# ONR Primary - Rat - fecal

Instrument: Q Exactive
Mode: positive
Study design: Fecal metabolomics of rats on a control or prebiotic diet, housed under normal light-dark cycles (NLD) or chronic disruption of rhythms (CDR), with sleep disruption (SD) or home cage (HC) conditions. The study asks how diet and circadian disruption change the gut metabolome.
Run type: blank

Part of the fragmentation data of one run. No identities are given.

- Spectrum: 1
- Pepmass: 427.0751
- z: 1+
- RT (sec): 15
mz           I(rel)
=========================
158.9965     19
170.9964     33
189.0073     15
201.0066     29
219.0179     28
243.0171     22
261.0278     100
279.0383     63
291.0378     15
321.0488     31
//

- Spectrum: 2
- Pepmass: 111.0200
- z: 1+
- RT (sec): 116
mz           I(rel)
=========================
70.9420      29
70.9582      10
77.9990      10
87.0041      100
88.0043      80
88.9526      10
89.0021      10
96.0093      13
97.0095      46
98.0072      8
//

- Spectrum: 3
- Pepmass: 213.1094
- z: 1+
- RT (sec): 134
mz           I(rel)
=========================
86.0274      4
88.0758      22
130.9577     6
141.0007     6
147.1427     5
148.9689     25
149.9405     6
178.1375     6
213.1102     100
//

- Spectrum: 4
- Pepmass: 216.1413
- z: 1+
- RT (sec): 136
mz           I(rel)
=========================
80.9479      43
86.8633      5
90.9766      6
92.0528      19
133.9304     32
151.9408     68
174.9572     5
176.1466     9
212.1004     5
216.1415     100
//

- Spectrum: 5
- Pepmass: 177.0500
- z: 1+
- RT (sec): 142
mz           I(rel)
=========================
88.0215      4
94.8998      4
96.8822      4
102.9202     4
119.0493     5
135.0441     4
135.9264     8
149.0233     100
153.9369     26
171.9483     5
//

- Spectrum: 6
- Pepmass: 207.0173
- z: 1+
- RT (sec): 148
mz           I(rel)
=========================
115.9641     100
116.9725     5
133.9746     35
156.9903     5
165.9911     7
184.0015     11
//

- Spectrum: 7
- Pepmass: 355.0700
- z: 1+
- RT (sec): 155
mz           I(rel)
=========================
73.0470      40
79.0214      7
91.0574      100
93.0370      9
95.0161      20
117.0732     8
268.9781     10
285.0102     49
303.0206     6
355.0716     34
//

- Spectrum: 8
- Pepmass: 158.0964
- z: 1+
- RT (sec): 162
mz           I(rel)
=========================
57.0702      4
90.9766      7
102.0913     27
117.9594     5
158.0965     100
//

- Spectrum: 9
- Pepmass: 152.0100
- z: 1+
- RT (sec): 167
mz           I(rel)
=========================
70.9581      11
73.0642      9
88.0043      100
89.0022      15
97.0092      71
98.0077      12
100.0140     15
111.0204     12
134.0604     11
//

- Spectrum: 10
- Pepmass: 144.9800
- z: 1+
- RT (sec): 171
mz           I(rel)
=========================
62.9294      19
103.9555     13
121.9661     100
144.9821     6
//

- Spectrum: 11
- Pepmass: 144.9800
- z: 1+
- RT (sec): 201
mz           I(rel)
=========================
62.9294      19
103.9555     11
120.9649     2
121.9661     100
144.9820     6
//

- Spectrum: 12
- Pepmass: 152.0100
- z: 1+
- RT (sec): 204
mz           I(rel)
=========================
78.9992      7
88.0043      100
89.0020      14
97.0095      50
98.0071      11
100.0138     10
111.0201     20
115.9641     20
133.9745     15
138.9800     11
//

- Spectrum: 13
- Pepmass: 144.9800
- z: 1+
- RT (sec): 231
mz           I(rel)
=========================
62.9294      18
103.9555     14
121.9660     100
144.9820     5
//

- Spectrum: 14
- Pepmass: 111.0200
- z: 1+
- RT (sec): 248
mz           I(rel)
=========================
69.0451      39
70.0654      100
88.0045      32
103.1113     22
//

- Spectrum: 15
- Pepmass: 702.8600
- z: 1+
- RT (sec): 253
mz           I(rel)
=========================
90.9765      60
94.8838      5
117.0139     4
158.9639     45
213.2349     5
226.9514     100
344.7563     5
362.9265     6
379.0110     6
522.8864     5
//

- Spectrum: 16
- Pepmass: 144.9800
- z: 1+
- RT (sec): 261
mz           I(rel)
=========================
62.9294      20
103.9555     13
121.9660     100
144.9821     6
//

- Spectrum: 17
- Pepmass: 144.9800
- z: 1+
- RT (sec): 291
mz           I(rel)
=========================
62.9294      19
103.9555     12
121.9661     100
144.9821     6
//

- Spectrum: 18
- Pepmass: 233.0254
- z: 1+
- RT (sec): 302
mz           I(rel)
=========================
73.9611      6
87.9773      48
104.0084     100
111.8621     7
132.0861     7
147.0146     13
//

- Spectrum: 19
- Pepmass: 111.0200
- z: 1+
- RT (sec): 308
mz           I(rel)
=========================
58.0631      20
69.0450      51
70.0655      100
97.0093      30
//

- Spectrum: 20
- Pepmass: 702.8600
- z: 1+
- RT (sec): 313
mz           I(rel)
=========================
90.9767      75
129.0688     6
158.9642     78
177.7837     5
226.9514     100
236.7274     5
362.9273     19
649.3539     5
//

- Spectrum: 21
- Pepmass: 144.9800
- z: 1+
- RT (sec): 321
mz           I(rel)
=========================
62.9294      19
103.9555     13
121.9660     100
144.9821     5
//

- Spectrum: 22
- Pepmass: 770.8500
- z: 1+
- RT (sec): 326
mz           I(rel)
=========================
90.9766      60
158.9641     60
226.9513     100
362.9270     11
430.9127     7
482.8894     7
511.2338     7
565.2554     7
698.0264     7
//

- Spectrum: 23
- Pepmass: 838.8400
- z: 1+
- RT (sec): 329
mz           I(rel)
=========================
90.9767      46
158.9641     41
226.9514     100
267.8479     8
294.9374     8
387.7900     8
562.1295     9
608.0934     10
707.7615     9
774.8590     8
//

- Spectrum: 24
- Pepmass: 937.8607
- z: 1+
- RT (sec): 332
mz           I(rel)
=========================
158.9643     10
213.0058     27
214.9854     38
226.9522     12
229.0016     100
232.9981     11
247.0121     28
248.9930     9
586.2877     10
770.4194     10
//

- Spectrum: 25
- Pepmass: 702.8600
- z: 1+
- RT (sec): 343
mz           I(rel)
=========================
90.9767      57
152.9647     3
158.9643     54
175.9937     4
226.9517     100
294.9395     6
341.9394     3
362.9270     6
606.9182     4
653.3238     3
//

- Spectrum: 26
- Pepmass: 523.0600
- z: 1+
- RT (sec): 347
mz           I(rel)
=========================
64.9778      10
90.9767      20
104.9923     100
116.9923     22
135.0027     63
165.0131     29
177.0133     13
182.8949     8
225.0347     33
387.0882     29
//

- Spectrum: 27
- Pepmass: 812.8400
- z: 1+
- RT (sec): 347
mz           I(rel)
=========================
64.9778      58
90.9768      13
200.9522     100
226.9521     6
336.9279     29
404.9149     6
693.8784     3
720.1946     3
728.1578     3
781.9247     3
//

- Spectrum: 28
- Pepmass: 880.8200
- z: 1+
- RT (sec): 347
mz           I(rel)
=========================
64.9778      53
90.9767      11
158.9646     5
200.9523     100
226.9516     6
336.9271     17
358.7276     3
550.1544     4
636.3386     4
713.7180     4
//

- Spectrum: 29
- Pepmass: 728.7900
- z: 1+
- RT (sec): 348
mz           I(rel)
=========================
60.0238      5
84.8924      8
117.0140     8
129.1712     7
184.8889     56
252.8763     100
302.2185     7
320.8625     69
388.8514     11
456.8395     9
//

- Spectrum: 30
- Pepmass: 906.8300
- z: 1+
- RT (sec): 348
mz           I(rel)
=========================
90.9767      41
158.9643     50
226.9517     100
294.9389     3
362.9256     15
430.9146     7
//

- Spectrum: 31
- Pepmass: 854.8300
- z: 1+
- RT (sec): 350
mz           I(rel)
=========================
64.9777      47
90.9768      23
158.9645     8
174.9531     100
200.9528     67
226.9520     7
242.9409     23
310.9270     39
378.9173     25
446.8990     8
//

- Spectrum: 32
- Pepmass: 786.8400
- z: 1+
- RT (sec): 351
mz           I(rel)
=========================
64.9778      39
90.0708      4
90.9767      12
98.8806      5
139.0886     5
174.9531     100
200.9521     36
242.9411     21
310.9283     33
378.9174     25
//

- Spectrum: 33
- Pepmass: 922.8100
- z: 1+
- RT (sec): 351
mz           I(rel)
=========================
64.9780      28
90.9770      16
174.9529     100
200.9519     58
226.9522     15
242.9409     13
310.9279     33
378.9172     15
488.8692     9
750.4671     10
//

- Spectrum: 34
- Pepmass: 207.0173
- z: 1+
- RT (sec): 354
mz           I(rel)
=========================
115.9641     100
116.9724     4
133.9746     31
156.9907     5
165.9910     8
184.0015     12
//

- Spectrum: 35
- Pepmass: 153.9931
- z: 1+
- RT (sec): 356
mz           I(rel)
=========================
71.9405      86
89.0021      100
90.0007      20
98.0073      47
101.0112     28
112.0180     20
112.9668     76
113.9637     28
117.9596     25
130.9774     25
//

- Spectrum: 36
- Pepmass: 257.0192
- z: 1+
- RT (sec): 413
mz           I(rel)
=========================
84.9597      9
90.9482      6
111.0892     100
161.1013     6
178.8922     6
189.0323     29
195.8961     8
238.8772     12
243.8359     6
251.8848     8
//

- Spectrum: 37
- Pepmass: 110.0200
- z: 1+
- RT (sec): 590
mz           I(rel)
=========================
53.0391      4
67.0545      2
72.9373      2
77.9990      11
81.0335      17
87.0041      100
88.0043      7
96.0095      9
97.0095      8
//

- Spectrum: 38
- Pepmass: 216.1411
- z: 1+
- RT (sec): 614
mz           I(rel)
=========================
80.9481      54
90.9766      10
92.0528      9
133.9302     46
145.0789     6
151.9407     100
169.9511     7
174.9559     9
176.1459     9
216.1416     80
//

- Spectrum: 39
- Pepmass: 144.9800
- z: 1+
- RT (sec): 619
mz           I(rel)
=========================
62.9294      19
103.9555     12
121.9661     100
144.9820     5
//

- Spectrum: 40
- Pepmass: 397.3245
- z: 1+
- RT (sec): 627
mz           I(rel)
=========================
379.3142     100
380.3141     15
397.3261     26
//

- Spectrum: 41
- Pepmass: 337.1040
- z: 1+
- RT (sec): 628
mz           I(rel)
=========================
64.9778      12
130.1577     5
337.1064     100
//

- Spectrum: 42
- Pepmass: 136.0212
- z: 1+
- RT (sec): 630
mz           I(rel)
=========================
81.0701      3
136.0215     100
//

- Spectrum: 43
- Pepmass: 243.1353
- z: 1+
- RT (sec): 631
mz           I(rel)
=========================
57.0702      5
62.0335      4
94.9667      4
161.9580     5
184.8887     23
243.1353     100
//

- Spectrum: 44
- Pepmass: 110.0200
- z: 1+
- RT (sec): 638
mz           I(rel)
=========================
67.0544      4
77.9990      11
87.0041      100
96.0093      12
97.0095      4
//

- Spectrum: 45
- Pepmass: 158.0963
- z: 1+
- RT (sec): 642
mz           I(rel)
=========================
90.9767      3
102.0913     19
117.9597     2
158.0964     100
//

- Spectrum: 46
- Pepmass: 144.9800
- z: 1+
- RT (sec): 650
mz           I(rel)
=========================
62.9294      19
103.9555     11
121.9661     100
144.9820     6
//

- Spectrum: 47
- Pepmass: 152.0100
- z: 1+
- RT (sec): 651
mz           I(rel)
=========================
78.9992      5
88.0042      100
89.0019      14
97.0096      48
98.0066      3
100.0140     6
111.0204     19
115.9641     24
133.9742     6
138.9797     6
//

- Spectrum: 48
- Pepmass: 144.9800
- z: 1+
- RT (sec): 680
mz           I(rel)
=========================
62.9294      15
103.9554     11
121.9661     100
144.9822     6
//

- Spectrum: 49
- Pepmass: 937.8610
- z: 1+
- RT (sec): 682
mz           I(rel)
=========================
197.0126     12
198.9915     19
213.0067     31
214.9856     42
229.0015     100
232.9965     20
247.0130     12
272.8391     6
607.6168     7
844.1811     7
//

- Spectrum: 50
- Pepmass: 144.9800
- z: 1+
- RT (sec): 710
mz           I(rel)
=========================
62.9294      19
103.9555     13
121.9660     100
144.9820     5
//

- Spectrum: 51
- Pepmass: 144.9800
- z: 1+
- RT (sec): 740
mz           I(rel)
=========================
62.9294      19
103.9555     14
121.9661     100
144.9821     5
//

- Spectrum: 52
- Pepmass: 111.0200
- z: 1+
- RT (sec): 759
mz           I(rel)
=========================
69.0453      100
70.0655      35
83.0607      22
//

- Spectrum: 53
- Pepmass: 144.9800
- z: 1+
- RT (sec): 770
mz           I(rel)
=========================
62.9294      18
103.9555     14
121.9660     100
144.9820     5
//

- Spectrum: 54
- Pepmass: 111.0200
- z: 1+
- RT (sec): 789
mz           I(rel)
=========================
69.0450      100
70.0654      41
88.0046      29
//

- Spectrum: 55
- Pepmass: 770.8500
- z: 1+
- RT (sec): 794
mz           I(rel)
=========================
90.9766      47
158.1743     6
158.9641     59
226.9517     100
250.3001     6
252.8248     7
284.1493     6
362.9240     9
630.4637     7
//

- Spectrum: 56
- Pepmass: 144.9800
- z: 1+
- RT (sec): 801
mz           I(rel)
=========================
62.9294      19
103.9555     13
121.9660     100
144.9820     6
//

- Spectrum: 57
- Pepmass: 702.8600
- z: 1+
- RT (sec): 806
mz           I(rel)
=========================
75.9053      3
90.9767      61
93.0640      3
96.0557      4
108.1181     3
126.9397     3
158.9638     60
204.9020     4
209.1046     4
226.9515     100
//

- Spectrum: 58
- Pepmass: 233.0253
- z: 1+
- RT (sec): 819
mz           I(rel)
=========================
53.9495      5
87.9770      56
104.0080     100
147.0135     16
174.1271     8
//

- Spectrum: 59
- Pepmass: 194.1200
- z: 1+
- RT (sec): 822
mz           I(rel)
=========================
58.0656      25
93.0699      5
135.0442     57
165.0853     6
194.1171     100
//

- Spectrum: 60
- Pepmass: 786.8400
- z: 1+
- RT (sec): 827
mz           I(rel)
=========================
64.9778      41
90.9772      8
174.9526     100
200.9520     43
242.9411     21
310.9294     39
375.8561     7
378.9182     30
397.4313     7
738.3890     7
//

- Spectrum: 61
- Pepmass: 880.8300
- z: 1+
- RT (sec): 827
mz           I(rel)
=========================
64.9777      32
90.9767      5
158.9640     10
200.9521     100
226.9514     5
288.9091     3
336.9281     21
404.9172     4
465.7332     3
472.9009     3
//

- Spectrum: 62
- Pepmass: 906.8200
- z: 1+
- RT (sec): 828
mz           I(rel)
=========================
90.9766      46
158.9639     55
226.9515     100
294.9392     3
362.9265     13
430.9161     8
891.4996     2
//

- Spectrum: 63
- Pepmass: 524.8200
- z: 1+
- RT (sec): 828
mz           I(rel)
=========================
184.8889     100
185.8889     5
250.1079     2
252.8759     69
253.8765     3
261.8497     2
320.8633     36
388.8520     2
//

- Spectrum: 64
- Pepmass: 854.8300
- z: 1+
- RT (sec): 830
mz           I(rel)
=========================
64.9777      37
90.9768      15
158.9642     17
174.9529     100
200.9520     50
226.9511     7
242.9400     19
310.9284     30
378.9168     26
691.7855     5
//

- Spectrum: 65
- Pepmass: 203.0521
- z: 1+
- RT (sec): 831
mz           I(rel)
=========================
90.9766      4
96.0445      6
111.9684     5
114.0548     5
122.0719     5
162.1028     4
179.0084     3
186.1030     4
187.0984     3
203.0523     100
//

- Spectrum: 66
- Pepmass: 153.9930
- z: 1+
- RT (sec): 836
mz           I(rel)
=========================
71.9405      90
72.9373      20
89.0019      100
90.0006      22
98.0072      52
101.0112     25
112.9667     85
113.9636     38
117.9593     21
130.9773     24
//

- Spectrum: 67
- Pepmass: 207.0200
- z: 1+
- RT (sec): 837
mz           I(rel)
=========================
115.9640     100
116.9722     5
133.9745     30
156.9906     5
165.9909     7
184.0014     10
//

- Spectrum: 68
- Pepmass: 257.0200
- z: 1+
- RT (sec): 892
mz           I(rel)
=========================
63.9002      4
84.9598      8
107.0561     5
111.0892     100
115.9792     13
179.1772     5
189.0312     37
195.8933     6
238.8771     8
//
